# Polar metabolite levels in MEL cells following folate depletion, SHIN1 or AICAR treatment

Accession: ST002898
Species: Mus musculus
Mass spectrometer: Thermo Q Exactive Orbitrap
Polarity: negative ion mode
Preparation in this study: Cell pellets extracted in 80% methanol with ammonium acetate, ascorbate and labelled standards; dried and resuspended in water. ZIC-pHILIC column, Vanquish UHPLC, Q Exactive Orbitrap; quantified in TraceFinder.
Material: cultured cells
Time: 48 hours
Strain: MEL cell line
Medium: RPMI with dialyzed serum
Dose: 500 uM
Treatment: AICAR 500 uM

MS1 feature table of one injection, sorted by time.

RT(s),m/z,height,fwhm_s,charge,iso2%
213,402.107,1.3e5,23,-,-
213,201.051,1.2e5,14,-,-
213,413.057,1.2e5,16,-,-
213,292.067,1.1e5,40,-,-
213,391.069,1.1e5,20,-,-
213,98.001,1.0e5,14,-,-
213,189.004,9.1e4,37,-,-
213,227.031,7.9e4,28,-,-
214,335.080,1.1e6,14,1,-
214,212.056,7.0e5,20,1,-
214,76.970,4.5e5,184,-,-
214,108.009,3.1e5,17,-,-
214,427.069,2.3e5,14,1,-
214,411.041,2.2e5,17,-,-
214,122.025,1.9e5,11,-,-
214,361.058,1.4e5,13,-,-
214,131.035,1.3e5,50,-,-
214,173.056,1.3e5,24,-,-
214,393.031,1.1e5,20,-,-
214,423.059,9.5e4,10,-,-
214,105.936,7.6e4,33,-,-
216,219.014,1.1e6,20,1,-
216,133.040,8.1e5,16,1,-
216,373.041,5.7e5,20,1,-
216,378.072,5.2e5,20,-,-
216,87.045,4.9e5,18,-,-
216,127.999,4.0e5,27,-,-
216,95.980,3.7e5,166,-,-
216,407.099,2.3e5,21,-,-
216,265.035,1.7e5,21,-,-
216,409.099,1.4e5,20,-,-
216,93.046,1.3e5,16,-,-
216,337.041,9.5e4,23,-,-
216,181.014,9.3e4,36,-,-
216,125.072,8.7e4,20,-,-
216,135.945,7.5e4,114,-,-
216,96.993,7.1e4,13,-,-
217,407.063,6.2e5,11,1,-
217,179.994,4.4e5,16,-,-
217,333.046,3.1e5,31,-,-
217,184.025,2.5e5,59,-,-
217,502.100,2.2e5,11,-,-
217,426.051,2.0e5,24,-,-
217,545.077,1.6e5,19,-,-
217,342.096,9.8e4,30,-,-
217,423.041,9.6e4,31,-,-
217,325.020,9.6e4,16,-,-
217,355.052,8.4e4,11,-,-
219,243.062,2.8e5,17,-,-
219,200.056,1.8e5,23,-,-
219,406.067,1.8e5,13,-,-
219,149.981,1.2e5,24,-,-
219,403.032,8.8e4,21,-,-
219,431.057,8.7e4,17,-,-
219,125.996,8.4e4,17,-,-
219,276.044,7.1e4,18,-,-
220,133.014,1.0e6,13,-,-
220,197.020,3.8e5,36,-,-
220,203.029,3.6e5,20,-,-
220,203.027,2.6e5,21,-,-
220,436.090,2.3e5,13,-,-
220,203.032,1.2e5,14,-,-
220,437.020,9.8e4,23,-,-
220,199.989,9.0e4,14,-,-
221,407.047,1.1e6,16,1,-
221,81.046,1.1e6,14,-,-
221,205.023,7.2e5,20,1,-
221,266.015,5.9e5,19,1,-
221,126.019,4.7e5,46,-,-
221,393.049,4.2e5,33,1,-
221,458.078,3.7e5,16,-,-
221,392.083,3.7e5,49,-,-
221,229.035,3.1e5,23,-,-
221,151.999,1.4e5,33,-,-
221,409.062,1.1e5,17,-,-
221,315.083,1.1e5,36,-,-
221,271.045,1.1e5,43,-,-
221,138.056,1.0e5,30,-,-
221,441.051,9.4e4,14,-,-
221,145.050,8.4e4,29,-,-
223,159.066,1.6e5,11,-,-
223,320.062,1.6e5,26,-,-
223,255.088,1.3e5,21,-,-
223,454.083,1.2e5,26,-,-
223,260.077,1.2e5,33,-,-
223,317.099,9.1e4,26,-,-
223,203.097,7.1e4,17,-,-
224,168.066,5.4e5,14,1,-
224,189.040,1.9e5,41,-,-
224,150.056,7.7e4,11,-,-
226,154.062,2.6e5,34,-,-
226,300.020,2.2e5,19,-,-
226,115.076,2.1e5,13,-,-
226,282.010,1.1e5,17,-,-
227,459.062,3.4e5,17,-,-
227,176.028,2.3e5,29,-,-
227,306.054,7.5e4,33,-,-
227,376.089,7.2e4,27,-,-
229,239.078,2.4e5,11,-,-
229,457.062,1.4e5,26,-,-
229,249.025,1.1e5,34,-,-
229,133.992,8.7e4,16,-,-
230,289.020,4.7e5,24,1,-
230,137.035,3.8e5,24,-,-
230,313.067,3.6e5,34,-,-
230,241.046,1.7e5,33,-,-
230,284.077,1.6e5,36,-,-
230,389.036,1.5e5,16,-,-
230,874.677,7.1e4,29,-,-
231,101.024,5.7e5,14,-,-
231,305.051,5.5e5,34,-,-
231,206.067,2.8e5,41,-,-
231,211.036,2.5e5,24,-,-
231,96.977,2.4e5,189,-,-
231,123.902,2.1e5,33,-,-
231,365.053,1.9e5,16,-,-
231,166.051,1.6e5,23,-,-
231,359.043,1.2e5,11,-,-
231,182.009,1.2e5,26,-,-
231,444.094,1.0e5,16,-,-
231,349.041,9.7e4,21,-,-
231,87.020,8.7e4,10,-,-
231,198.954,8.0e4,33,-,-
231,127.040,7.4e4,53,-,-
233,272.041,2.3e5,34,-,-
233,124.988,1.2e5,29,-,-
233,474.117,8.3e4,19,-,-
233,181.062,7.3e4,49,-,-
234,193.062,5.0e5,20,1,-
234,284.041,2.7e5,36,-,-
234,123.020,7.9e4,23,-,-
236,445.090,3.7e5,16,1,-
236,209.056,1.7e5,30,-,-
236,254.078,9.4e4,53,-,-
236,155.035,8.4e4,50,-,-
237,228.051,3.8e5,29,1,-
237,237.049,3.7e5,16,-,-
237,226.047,3.5e5,36,-,-
237,436.121,1.4e5,11,-,-
237,245.077,1.3e5,20,-,-
237,288.036,7.9e4,36,-,-
237,387.085,7.5e4,16,-,-
237,319.041,7.1e4,11,-,-
239,287.040,9.8e5,37,-,-
239,112.004,7.1e5,49,-,-
239,204.051,3.6e5,41,-,-
239,210.040,2.6e5,26,-,-
239,289.056,2.3e5,46,-,-
239,255.062,1.8e5,37,-,-
239,199.036,1.7e5,33,-,-
239,276.072,1.4e5,26,-,-
239,240.051,1.3e5,34,-,-
239,437.105,1.2e5,16,-,-
239,124.004,1.2e5,20,-,-
239,122.967,1.0e5,54,-,-
239,371.047,8.3e4,11,-,-
239,370.078,8.1e4,39,-,-
240,199.025,4.9e5,31,1,-
240,115.040,3.3e5,33,-,-
240,319.067,3.2e5,37,-,-
240,318.083,2.7e5,46,-,-
240,169.025,2.5e5,33,-,-
240,413.084,2.0e5,33,-,-
240,129.030,1.7e5,29,-,-
240,399.068,1.7e5,30,-,-
240,269.077,1.3e5,20,-,-
240,370.063,7.5e4,7,-,-
240,348.093,7.2e4,31,-,-
242,390.067,1.9e5,41,-,-
242,161.028,1.7e5,50,-,-
242,281.077,1.6e5,31,-,-
242,187.013,1.0e5,21,-,-
242,213.088,9.0e4,31,-,-
242,247.045,8.0e4,54,-,-
242,267.062,7.3e4,59,-,-
243,314.051,8.0e5,30,-,-
243,221.049,4.1e5,54,-,-
243,351.057,3.1e5,31,-,-
243,240.012,1.2e5,51,-,-
243,236.004,1.0e5,34,-,-
243,333.092,9.6e4,41,-,-
243,404.064,8.4e4,16,-,-
243,211.072,7.8e4,40,-,-
244,274.056,3.2e5,67,-,-
244,102.019,8.3e4,47,-,-
246,177.040,2.5e5,49,-,-
246,227.067,1.7e5,20,-,-
246,289.101,1.6e5,46,-,-
246,102.999,1.3e5,10,-,-
246,201.088,1.1e5,47,-,-
246,269.041,9.6e4,30,-,-
247,429.079,3.6e5,30,-,-
247,289.067,2.0e5,40,-,-
247,394.063,1.5e5,27,-,-
247,327.083,1.4e5,37,-,-
247,243.051,8.4e4,33,-,-
247,103.040,7.8e4,43,-,-
247,325.184,7.2e4,56,-,-
249,287.004,9.1e5,33,-,-
249,155.082,2.8e5,23,-,-
249,301.020,1.9e5,26,-,-
249,253.046,1.5e5,34,-,-
249,261.061,1.3e5,34,-,-
250,110.036,6.0e5,13,-,-
250,75.006,4.2e5,9,-,-
250,210.002,1.6e5,31,-,-
250,396.078,8.8e4,16,-,-
252,100.040,7.5e5,44,-,-
252,75.006,5.5e5,7,-,-
252,331.030,4.4e5,26,1,-
252,201.040,2.1e5,19,-,-
252,113.024,2.1e5,40,-,-
252,214.083,1.3e5,26,-,-
252,315.055,1.1e5,29,-,-
252,263.040,9.2e4,29,-,-
252,400.072,8.9e4,31,-,-
252,116.051,7.7e4,37,-,-
252,97.041,7.7e4,17,-,-
253,271.057,2.8e5,54,-,-
253,408.083,2.6e5,16,-,-
253,438.106,1.6e5,17,-,-
253,294.993,1.3e5,26,-,-
253,430.082,9.7e4,30,-,-
253,160.061,8.6e4,50,-,-
254,232.046,4.8e5,44,-,-
254,159.041,2.1e5,17,-,-
254,184.061,2.0e5,16,-,-
254,260.041,1.7e5,37,-,-
254,365.090,1.1e5,16,-,-
254,433.079,9.7e4,13,-,-
254,329.062,8.4e4,34,-,-
254,385.062,7.7e4,43,-,-
256,393.084,1.2e5,14,-,-
256,507.114,1.2e5,17,-,-
257,225.051,1.1e6,16,1,-
257,72.993,1.1e6,9,-,-
257,409.079,1.0e6,16,1,-
257,321.063,1.0e6,14,1,-
257,115.003,6.1e5,10,-,-
257,347.081,3.2e5,37,-,-
257,351.074,2.3e5,14,-,-
257,391.069,2.3e5,10,-,-
257,323.079,1.6e5,14,-,-
257,349.058,1.5e5,6,-,-
257,367.105,1.4e5,9,-,-
257,464.066,1.3e5,17,-,-
257,309.046,1.3e5,6,-,-
257,288.007,1.1e5,29,-,-
257,218.067,1.0e5,19,-,-
257,333.064,9.7e4,14,-,-
257,521.125,9.0e4,16,-,-
257,173.045,8.3e4,14,-,-
257,192.066,8.3e4,24,-,-
257,290.051,7.6e4,24,-,-
257,278.051,7.5e4,31,-,-
257,373.089,7.5e4,36,-,-
257,102.977,7.4e4,10,-,-
257,141.007,7.3e4,33,-,-
257,475.053,7.3e4,10,-,-
259,359.073,4.2e5,17,1,-
259,163.015,3.7e5,14,-,-
259,286.056,3.5e5,39,-,-
259,262.056,3.2e5,51,-,-
259,113.035,2.9e5,26,-,-
259,224.043,2.8e5,13,-,-
259,348.057,1.1e5,24,-,-
259,88.040,9.6e4,68,-,-
259,212.104,7.7e4,20,-,-
259,139.015,7.6e4,11,-,-
259,257.041,7.5e4,30,-,-
260,178.051,9.4e5,38,-,-
260,477.099,5.6e5,16,1,-
260,298.056,4.7e5,30,-,-
260,367.052,3.9e5,38,1,-
260,251.067,3.1e5,31,-,-
260,75.026,2.5e5,13,-,-
260,270.025,2.5e5,34,-,-
260,320.067,2.2e5,16,-,-
260,134.047,2.1e5,23,-,-
260,177.030,1.6e5,16,-,-
260,285.072,1.5e5,36,-,-
260,231.051,1.4e5,29,-,-
260,74.025,1.0e5,17,-,-
260,399.041,9.1e4,17,-,-
261,195.041,4.2e5,19,-,-
261,185.020,2.0e5,27,-,-
261,365.036,1.5e5,19,-,-
261,523.110,9.7e4,13,-,-
261,74.997,7.8e4,21,-,-
263,343.078,1.1e5,48,-,-
263,75.018,7.8e4,23,-,-
263,154.994,7.7e4,18,-,-
264,74.001,5.7e5,10,-,-
264,142.070,2.0e5,18,-,-
264,377.053,1.8e5,37,-,-
264,129.038,1.1e5,36,-,-
264,103.014,9.6e4,21,-,-
264,156.027,8.2e4,11,-,-
266,142.996,3.1e5,27,-,-
266,75.012,2.8e5,20,-,-
266,351.093,2.2e5,50,-,-
266,332.062,2.1e5,38,-,-
266,423.078,2.0e5,30,-,-
266,103.010,1.8e5,18,-,-
266,100.004,1.6e5,34,-,-
266,102.992,1.0e5,26,-,-
266,75.020,9.6e4,14,-,-
266,233.030,8.2e4,28,-,-
266,315.083,8.0e4,9,-,-
267,103.001,5.5e5,21,-,-
267,441.052,5.0e5,16,-,-
267,75.001,1.8e5,6,-,-
267,226.035,1.6e5,36,-,-
267,439.036,1.3e5,13,-,-
267,224.056,9.1e4,11,-,-
267,351.020,9.0e4,11,-,-
267,268.046,8.4e4,14,-,-
267,74.995,7.4e4,11,-,-
269,153.991,8.4e5,27,-,-
269,103.006,5.7e5,24,-,-
269,314.091,1.3e5,13,-,-
269,305.015,1.1e5,26,-,-
269,112.999,1.1e5,40,-,-
269,263.004,8.5e4,17,-,-
270,75.010,9.6e5,28,-,-
270,103.000,7.4e5,20,-,-
270,75.026,3.6e5,16,-,-
270,445.090,1.9e5,18,-,-
270,75.015,1.4e5,18,-,-
270,228.996,1.4e5,20,-,-
270,125.996,1.1e5,31,-,-
270,103.015,9.4e4,17,-,-
270,239.067,9.3e4,31,-,-
270,319.078,8.5e4,23,-,-
271,157.014,1.0e6,16,1,-
271,103.008,3.1e5,20,-,-
271,347.042,3.0e5,7,-,-
271,102.975,2.0e5,21,-,-
271,393.031,1.0e5,24,-,-
273,353.036,3.9e5,17,-,-
273,319.048,2.8e5,11,-,-
273,357.074,2.1e5,14,-,-
273,135.971,2.1e5,243,-,-
273,350.073,1.1e5,23,-,-
273,112.985,9.2e4,57,-,-
273,344.099,8.8e4,43,-,-
274,132.002,2.4e5,18,-,-
274,394.965,1.8e5,17,-,-
274,207.014,1.6e5,16,-,-
274,171.077,1.4e5,18,-,-
274,381.031,1.3e5,41,-,-
274,127.015,1.2e5,45,-,-
274,292.067,1.0e5,18,-,-
274,375.037,8.3e4,18,-,-
274,129.055,8.0e4,21,-,-
274,361.022,7.8e4,14,-,-
276,251.040,1.0e6,18,1,-
276,320.955,4.2e5,43,1,-
276,273.025,4.1e5,10,-,-
276,75.026,3.8e5,7,-,-
276,347.023,3.5e5,16,-,-
276,317.062,2.9e5,36,-,-
276,75.013,2.7e5,27,-,-
276,74.992,2.1e5,9,-,-
276,466.084,1.6e5,18,-,-
276,139.001,1.3e5,34,-,-
276,333.092,8.0e4,26,-,-
276,259.093,7.9e4,11,-,-
277,449.037,2.5e5,13,-,-
277,380.083,2.1e5,23,-,-
279,237.025,5.1e5,11,-,-
279,308.991,3.8e5,17,-,-
279,132.012,1.1e5,16,-,-
279,411.067,9.2e4,11,-,-
280,115.999,5.4e5,10,-,-
280,304.067,3.8e5,60,-,-
280,389.017,3.4e5,17,-,-
280,333.027,3.0e5,18,-,-
280,313.037,3.0e5,18,-,-
280,418.031,2.1e5,14,-,-
280,259.026,1.8e5,11,-,-
280,277.037,1.4e5,36,-,-
280,231.031,1.1e5,18,-,-
280,377.034,1.1e5,31,-,-
280,499.113,7.7e4,13,-,-
281,331.011,8.8e5,10,-,-
281,419.027,8.4e5,13,1,-
281,329.012,3.1e5,13,-,-
281,288.929,2.9e5,18,-,-
281,481.064,2.7e5,10,-,-
281,158.046,2.2e5,18,-,-
281,513.018,2.1e5,10,-,-
281,480.992,2.0e5,10,-,-
281,281.051,1.7e5,10,-,-
281,267.035,1.1e5,26,-,-
281,142.051,1.1e5,77,-,-
281,253.217,1.0e5,36,-,-
283,210.986,7.0e5,27,-,-
283,433.023,6.7e5,17,1,-
283,300.987,6.3e5,10,-,-
